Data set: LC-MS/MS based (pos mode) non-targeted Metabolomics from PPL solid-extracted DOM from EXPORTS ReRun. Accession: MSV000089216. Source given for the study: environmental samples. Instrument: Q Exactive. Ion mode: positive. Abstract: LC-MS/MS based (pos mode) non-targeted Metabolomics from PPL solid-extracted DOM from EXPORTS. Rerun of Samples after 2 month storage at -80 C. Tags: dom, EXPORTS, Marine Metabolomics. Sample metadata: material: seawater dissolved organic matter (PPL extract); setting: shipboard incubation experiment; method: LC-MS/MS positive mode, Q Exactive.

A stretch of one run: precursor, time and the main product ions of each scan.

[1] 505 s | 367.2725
strong (>30%): 74.0971
medium (5-30%): 57.0705

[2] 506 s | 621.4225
strong (>30%): 74.0971 183.1627
medium (5-30%): 147.1857 185.1595 218.0499 621.4200
weak (<5%): 303.3161 303.3504 374.0542

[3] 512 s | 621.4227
strong (>30%): 74.0971 183.1624
medium (5-30%): 185.1591 218.0993 218.1256 621.4175
weak (<5%): 303.3459

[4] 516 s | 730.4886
strong (>30%): 74.0971 183.1625
medium (5-30%): 147.1856 185.1592

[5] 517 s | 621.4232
strong (>30%): 74.0971 183.1624
medium (5-30%): 147.1859 185.1588 621.4152
weak (<5%): 223.1424 298.7378 303.3285

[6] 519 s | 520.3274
strong (>30%): 74.0970
medium (5-30%): 57.0706 303.3312

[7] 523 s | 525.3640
strong (>30%): 101.0602
medium (5-30%): 59.0499 74.0972

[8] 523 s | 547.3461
strong (>30%): 547.3453
medium (5-30%): 74.0971 218.2716 303.3369 487.3239
weak (<5%): 90.9071 92.9019 125.1615

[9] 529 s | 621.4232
strong (>30%): 74.0971 183.1621
medium (5-30%): 147.1848 185.1588 303.3180
weak (<5%): 303.3524

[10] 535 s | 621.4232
strong (>30%): 74.0970 183.1624
medium (5-30%): 147.1852 185.1583

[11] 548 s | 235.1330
strong (>30%): 57.0705 179.0703 235.1320
medium (5-30%): 67.0548 69.0704 81.0703 95.0859 107.0857 109.1012 121.1012 133.1011 147.1171 179.1061 217.1942

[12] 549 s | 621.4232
strong (>30%): 74.0971 183.1620
medium (5-30%): 147.1852 185.1587 223.0855

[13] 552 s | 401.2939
strong (>30%): 74.0970
medium (5-30%): 183.1617
weak (<5%): 57.0705 303.3279

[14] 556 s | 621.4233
strong (>30%): 74.0971 183.1623
medium (5-30%): 147.1859 185.1593 217.9167 303.3256

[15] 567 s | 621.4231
strong (>30%): 74.0971 183.1624
medium (5-30%): 147.1854 185.1590 221.0213

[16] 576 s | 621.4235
strong (>30%): 74.0970 183.1621
medium (5-30%): 147.1860 185.1594 303.3346 621.4239

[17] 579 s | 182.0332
strong (>30%): 117.9908 136.0013
medium (5-30%): 58.9541 99.9803 141.0065 159.0172

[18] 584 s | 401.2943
strong (>30%): 74.0971
medium (5-30%): 57.0707 183.1624 343.1321
weak (<5%): 80.9484

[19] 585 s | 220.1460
strong (>30%): 205.1226 220.1454
medium (5-30%): 94.0655 155.9338 163.0756 204.1455 205.1013 205.1566

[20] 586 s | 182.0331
strong (>30%): 117.9908 136.0012
medium (5-30%): 58.9541 99.9803 141.0061 159.0174

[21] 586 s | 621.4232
strong (>30%): 74.0971 183.1627
medium (5-30%): 147.1860 185.1594 219.9047 219.9297
weak (<5%): 621.4177

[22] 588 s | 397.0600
strong (>30%): 397.0611
medium (5-30%): 57.0704 74.0971 82.9455 85.9565 89.0600 111.9348

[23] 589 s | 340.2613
strong (>30%): 74.0970 98.9846
medium (5-30%): 57.0706
weak (<5%): 303.3266

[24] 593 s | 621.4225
strong (>30%): 74.0971 183.1623 621.4167
medium (5-30%): 147.1861 185.1599 219.1986

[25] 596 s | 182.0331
strong (>30%): 117.9907 136.0011
medium (5-30%): 58.9541 99.9803 141.0064 159.0172

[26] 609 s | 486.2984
strong (>30%): 74.0971
medium (5-30%): 57.0704 66.4037 75.6048 84.8192 118.6980 218.3404 218.3669 239.4526
weak (<5%): 66.1430 77.6401

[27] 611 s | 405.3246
strong (>30%): 74.0970
medium (5-30%): 57.0707 103.9742 270.3345

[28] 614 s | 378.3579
strong (>30%): 74.0971
medium (5-30%): 57.0707 242.9904

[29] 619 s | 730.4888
strong (>30%): 74.0970 183.1623
medium (5-30%): 147.1856 185.1588 292.2280

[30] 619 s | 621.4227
strong (>30%): 74.0970 183.1622
medium (5-30%): 147.1852 185.1591
weak (<5%): 303.3410

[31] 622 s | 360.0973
strong (>30%): 237.1344 302.0191 317.0433 318.0503
medium (5-30%): 218.9433 221.1040 222.1107 236.1299 264.1567 279.1813 301.0164 316.0406 360.0967
weak (<5%): 318.0098

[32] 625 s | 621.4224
strong (>30%): 74.0971 183.1625
medium (5-30%): 147.1850 185.1591 217.9972
weak (<5%): 218.0230

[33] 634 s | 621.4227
strong (>30%): 74.0970 183.1624
medium (5-30%): 147.1855 185.1593

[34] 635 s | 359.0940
strong (>30%): 236.1308 301.0157 316.0392 317.0470
medium (5-30%): 221.1074 235.1229 263.1539 278.1776 359.0954

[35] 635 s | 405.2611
strong (>30%): 74.0971 405.2608
medium (5-30%): 80.9483 82.9456 185.1583 215.1412 303.3383
weak (<5%): 57.0706 169.8302 181.8183 324.9265

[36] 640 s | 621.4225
strong (>30%): 74.0971 183.1624
medium (5-30%): 147.1860 185.1593 219.1165

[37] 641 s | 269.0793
strong (>30%): 142.9386 269.0795
medium (5-30%): 80.9484 82.9451 117.9906 136.0007 217.0439 217.0705

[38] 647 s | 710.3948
strong (>30%): 74.0970
medium (5-30%): 57.0706 218.8232 218.8491 303.3338 331.2800 507.9001

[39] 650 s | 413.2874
strong (>30%): 74.0967 96.0796 107.9677 173.0785 303.3109 303.3455

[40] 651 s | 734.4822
strong (>30%): 74.0971 183.1625 185.1595
medium (5-30%): 147.1857

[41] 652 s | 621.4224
strong (>30%): 74.0971 183.1624 358.2358
medium (5-30%): 147.1858 185.1593 322.2591 340.2263 340.2710 381.2513

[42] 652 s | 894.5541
strong (>30%): 74.0971 183.1624 185.1595
medium (5-30%): 147.1856 292.2268 294.2241 303.3405 401.2921 403.2914
weak (<5%): 137.9066 303.2981 405.2866

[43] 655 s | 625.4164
strong (>30%): 74.0971 185.1593
medium (5-30%): 147.1858 183.1623

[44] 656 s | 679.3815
strong (>30%): 74.0971 132.0552
medium (5-30%): 96.0786 134.0523 183.1624 185.1588 205.1441 241.1203 243.1175 350.1864 352.1837
weak (<5%): 552.4980

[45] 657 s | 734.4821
strong (>30%): 74.0971 183.1624 185.1594
medium (5-30%): 147.1857 294.2249 303.3211

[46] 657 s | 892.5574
strong (>30%): 74.0971 183.1624
medium (5-30%): 147.1856 185.1588 303.3216 401.2950 403.2884
weak (<5%): 112.9194 532.0034

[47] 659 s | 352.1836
strong (>30%): 74.0971 132.0553
medium (5-30%): 57.0707 96.0785 134.0523 280.3445 303.3145 303.3477 306.2767
weak (<5%): 81.8715

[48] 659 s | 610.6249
strong (>30%): 74.0971 281.2948 282.2795
medium (5-30%): 57.0706 299.3053 537.5370

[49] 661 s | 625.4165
strong (>30%): 74.0971 185.1594
medium (5-30%): 147.1857 183.1623

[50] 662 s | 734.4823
strong (>30%): 74.0971 183.1624 185.1593
medium (5-30%): 147.1857
weak (<5%): 303.3187

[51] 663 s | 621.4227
strong (>30%): 74.0970 183.1622
medium (5-30%): 147.1856 185.1593

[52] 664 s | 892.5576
strong (>30%): 74.0971 183.1623
medium (5-30%): 147.1857 185.1594 292.2289 401.2906 403.2926

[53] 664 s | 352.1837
strong (>30%): 74.0971 132.0551
medium (5-30%): 80.9484 96.0787 134.0524 218.1214

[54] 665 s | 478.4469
strong (>30%): 74.0971
medium (5-30%): 57.0706 217.0755 303.3143
weak (<5%): 87.0446

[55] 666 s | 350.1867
strong (>30%): 74.0971 132.0552
medium (5-30%): 80.9485 96.0788 303.3297
weak (<5%): 115.9359 151.0960

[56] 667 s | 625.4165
strong (>30%): 74.0971 185.1594
medium (5-30%): 147.1855 183.1623 217.9621

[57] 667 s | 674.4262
strong (>30%): 74.0971 183.1623
medium (5-30%): 147.1854 185.1595
weak (<5%): 61.0636 112.0941 146.1215

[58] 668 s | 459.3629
strong (>30%): 74.0970
medium (5-30%): 57.0706 132.0549 303.3173
weak (<5%): 177.1123

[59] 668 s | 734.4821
strong (>30%): 74.0970 183.1621 185.1594
medium (5-30%): 147.1853

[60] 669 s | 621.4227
strong (>30%): 74.0970 183.1623
medium (5-30%): 147.1855 185.1594

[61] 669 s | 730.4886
strong (>30%): 74.0971 183.1623
medium (5-30%): 147.1856 185.1594 292.2274

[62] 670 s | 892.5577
strong (>30%): 74.0970 183.1623
medium (5-30%): 96.8983 134.1224 185.1595 218.1064 218.1325 292.2284 303.3351 312.8849 401.2939 403.2890 470.5021 603.7013

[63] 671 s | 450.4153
strong (>30%): 74.0970
medium (5-30%): 57.0706 218.2786

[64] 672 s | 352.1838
strong (>30%): 74.0971 132.0552
medium (5-30%): 80.9483 82.9451 96.0789 134.0523 219.1222

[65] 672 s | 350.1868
strong (>30%): 74.0970 132.0551
medium (5-30%): 80.9482 96.0785 303.3134 303.3490
weak (<5%): 186.1397

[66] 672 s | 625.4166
strong (>30%): 74.0971 185.1594
medium (5-30%): 147.1855 183.1630 303.3201
weak (<5%): 75.1005

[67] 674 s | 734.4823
strong (>30%): 74.0970 183.1623 185.1594
medium (5-30%): 147.1853 303.3377

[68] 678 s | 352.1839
strong (>30%): 74.0971 132.0549
medium (5-30%): 80.9484 82.9453 96.0788 134.0522 185.1895 208.1757 217.2391 217.2664 303.3160 303.3487
weak (<5%): 232.2705

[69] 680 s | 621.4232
strong (>30%): 74.0971 183.1624
medium (5-30%): 147.1856 185.1595

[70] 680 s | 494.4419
strong (>30%): 74.0971
medium (5-30%): 57.0707 65.0715 300.1340 303.3411
weak (<5%): 62.9102 189.0820

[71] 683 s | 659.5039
strong (>30%): 74.0971
medium (5-30%): 134.9144 303.3488 490.4972
weak (<5%): 58.9626

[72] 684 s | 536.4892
strong (>30%): 74.0971
medium (5-30%): 57.0706 80.9482 217.7798

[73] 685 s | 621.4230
strong (>30%): 74.0971 183.1622
medium (5-30%): 147.1854 180.9039 185.1592 223.8926 307.7708 351.0860 553.0319

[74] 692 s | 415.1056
strong (>30%): 80.9484 357.1470
medium (5-30%): 50.0309 73.0470 74.0971 90.9771 91.0580 141.9567 217.7951 217.8200 303.3218 344.9744

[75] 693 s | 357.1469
strong (>30%): 357.1468
medium (5-30%): 91.0577 287.0079
weak (<5%): 73.0473 74.0969 74.9932 80.9483 82.9452 286.0086 303.3384

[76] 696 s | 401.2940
strong (>30%): 74.0970
medium (5-30%): 80.9484 183.1626 218.0901

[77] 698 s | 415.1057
strong (>30%): 80.9483 357.1469
medium (5-30%): 82.9455 91.0577
weak (<5%): 54.0226 320.2500 398.1706

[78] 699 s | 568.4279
strong (>30%): 74.0971 218.1362
medium (5-30%): 57.0707 80.9485 317.2004

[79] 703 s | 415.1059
strong (>30%): 80.9484 357.1471
medium (5-30%): 82.9454 303.3394
weak (<5%): 398.1688

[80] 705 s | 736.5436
strong (>30%): 74.0971
medium (5-30%): 57.0706 218.1955 439.2001 495.2618
weak (<5%): 383.1381

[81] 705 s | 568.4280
strong (>30%): 74.0971 217.2299
medium (5-30%): 80.9485 122.8672 217.2566 303.3289

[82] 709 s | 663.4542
strong (>30%): 327.0783 383.1409 439.2041 495.2664 551.3301
medium (5-30%): 57.0705 74.0970 303.3139 303.3522 607.3858 663.4599

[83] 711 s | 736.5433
strong (>30%): 74.0970
medium (5-30%): 57.0706 439.2032 495.2660 551.3292
weak (<5%): 383.1403

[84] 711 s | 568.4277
strong (>30%): 74.0971 217.2266
medium (5-30%): 68.9283 80.9485 123.0043 217.2531 303.3443

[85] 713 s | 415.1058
strong (>30%): 357.1474
medium (5-30%): 80.9485 82.9453 303.3376 398.1733

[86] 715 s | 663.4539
strong (>30%): 327.0780 383.1413 439.2031 495.2656 551.3278
medium (5-30%): 57.0707 74.0969 80.9480 129.9874 303.3270 607.3922
weak (<5%): 228.1640

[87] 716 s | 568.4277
strong (>30%): 74.0971 217.2468
medium (5-30%): 80.9483 90.9775 129.9865 198.9397 283.7304 303.3203 349.7053 390.0860 402.0404 462.0875 557.9018

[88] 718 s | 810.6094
strong (>30%): 74.0970
medium (5-30%): 57.0706 80.9483 139.0738 139.8601 171.0748 216.9221 303.3222 436.0201 547.2725

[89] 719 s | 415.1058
strong (>30%): 357.1470
medium (5-30%): 80.9484 82.9454 303.3385 398.1706

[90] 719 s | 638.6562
strong (>30%): 74.0970 282.2791 310.3106
medium (5-30%): 57.0708 80.9484 218.9405 281.2945 299.3073 309.3267 327.3363 502.8262 565.5676 572.2339

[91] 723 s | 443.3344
strong (>30%): 443.3347
medium (5-30%): 74.0967 80.9484 385.1787
weak (<5%): 62.0206 82.9457 198.8902 200.0978 234.1831 303.3109 342.8633
